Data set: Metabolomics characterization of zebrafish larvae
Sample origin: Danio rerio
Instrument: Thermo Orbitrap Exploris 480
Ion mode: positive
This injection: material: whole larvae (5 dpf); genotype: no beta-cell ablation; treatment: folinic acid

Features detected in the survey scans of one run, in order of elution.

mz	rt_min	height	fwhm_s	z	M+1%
282.057	6.66	8.2e4	11	-	-
220.083	6.67	4.2e5	7	-	-
239.090	6.67	2.8e5	8	-	-
160.037	6.67	2.3e5	7	-	-
475.180	6.67	2.0e5	6	1	24
218.128	6.67	1.7e5	5	-	-
497.163	6.68	5.4e5	7	1	20
403.172	6.69	1.0e5	5	-	-
130.065	6.69	9.4e4	9	-	-
307.144	6.70	2.3e5	6	1	31
238.106	6.70	2.2e5	8	-	-
262.119	6.70	1.2e5	5	-	-
227.079	6.70	8.7e4	7	-	-
176.113	6.71	4.9e5	7	-	-
149.060	6.71	3.8e5	7	1	12
167.083	6.71	1.9e5	6	-	-
131.049	6.71	1.8e5	7	-	-
716.206	6.71	1.6e5	5	-	-
239.113	6.71	1.5e5	5	-	-
199.001	6.71	1.4e5	51	-	-
274.176	6.71	1.2e5	4	-	-
379.149	6.71	1.2e5	6	-	-
196.047	6.71	1.2e5	7	-	-
261.072	6.71	1.2e5	7	-	-
441.136	6.71	1.2e5	4	-	-
89.731	6.71	1.1e5	4	-	-
264.054	6.71	8.8e4	5	-	-
388.135	6.71	7.8e4	5	-	-
519.220	6.73	4.6e5	5	1	25
252.073	6.73	3.6e5	7	1	11
88.076	6.73	2.7e5	85	-	-
167.083	6.73	1.7e5	8	-	-
210.050	6.73	1.4e5	6	-	-
430.162	6.73	1.4e5	12	1	28
190.086	6.73	1.4e5	5	-	-
541.202	6.73	1.1e5	6	-	-
263.110	6.73	9.9e4	7	-	-
369.113	6.73	9.5e4	5	-	-
94.045	6.73	8.9e4	10	-	-
181.060	6.73	8.4e4	9	-	-
95.115	6.74	2.4e5	15	-	-
224.092	6.74	2.0e5	7	-	-
77.091	6.74	2.0e5	14	-	-
103.054	6.74	1.8e5	7	-	-
107.049	6.74	9.3e4	7	-	-
256.114	6.75	8.1e5	5	-	-
266.075	6.75	3.7e5	6	1	11
112.051	6.75	2.9e5	7	-	-
301.096	6.75	1.3e5	6	-	-
136.087	6.76	7.9e5	5	1	8
204.044	6.76	5.5e5	6	-	-
278.096	6.76	3.4e5	5	-	-
259.086	6.76	2.7e5	8	-	-
175.119	6.76	1.8e5	10	-	-
255.111	6.76	1.5e5	5	-	-
274.055	6.76	1.3e5	7	-	-
352.184	6.76	1.1e5	7	-	-
89.731	6.76	1.1e5	6	-	-
260.039	6.76	9.4e4	5	-	-
203.086	6.76	8.7e4	7	-	-
335.128	6.76	8.6e4	6	-	-
499.200	6.76	8.5e4	3	-	-
251.137	6.76	8.1e4	7	-	-
119.055	6.77	1.8e5	6	-	-
297.102	6.78	5.9e5	6	1	12
276.181	6.78	1.8e5	5	-	-
405.123	6.78	1.1e5	5	-	-
408.180	6.78	1.0e5	18	-	-
326.193	6.78	8.9e4	4	-	-
139.119	6.79	6.3e5	6	-	-
257.075	6.79	5.9e5	4	1	9
330.202	6.79	3.5e5	11	-	-
133.099	6.79	2.2e5	5	-	-
77.091	6.79	2.2e5	3	-	-
255.119	6.79	2.1e5	6	-	-
116.071	6.79	1.4e5	40	-	-
273.048	6.79	1.4e5	4	-	-
342.170	6.79	1.3e5	5	-	-
366.187	6.79	1.2e5	4	-	-
290.134	6.79	1.2e5	10	-	-
296.124	6.79	1.2e5	5	-	-
233.150	6.79	9.8e4	12	-	-
267.095	6.79	9.4e4	4	-	-
176.139	6.79	8.8e4	7	-	-
272.099	6.80	2.8e5	9	1	12
126.066	6.80	2.7e5	5	-	-
211.069	6.80	1.4e5	4	-	-
359.229	6.80	8.4e4	7	-	-
256.104	6.82	4.1e5	5	1	7
198.105	6.82	9.5e4	5	-	-
369.123	6.83	2.5e5	5	1	12
189.087	6.83	1.7e5	5	-	-
450.106	6.83	1.1e5	7	-	-
142.620	6.84	1.9e5	7	-	-
284.233	6.85	4.3e5	10	1	16
242.075	6.85	1.0e5	7	-	-
428.124	6.86	4.8e5	5	1	20
347.117	6.86	2.0e5	7	-	-
180.102	6.86	1.9e5	6	-	-
275.160	6.86	1.7e5	5	-	-
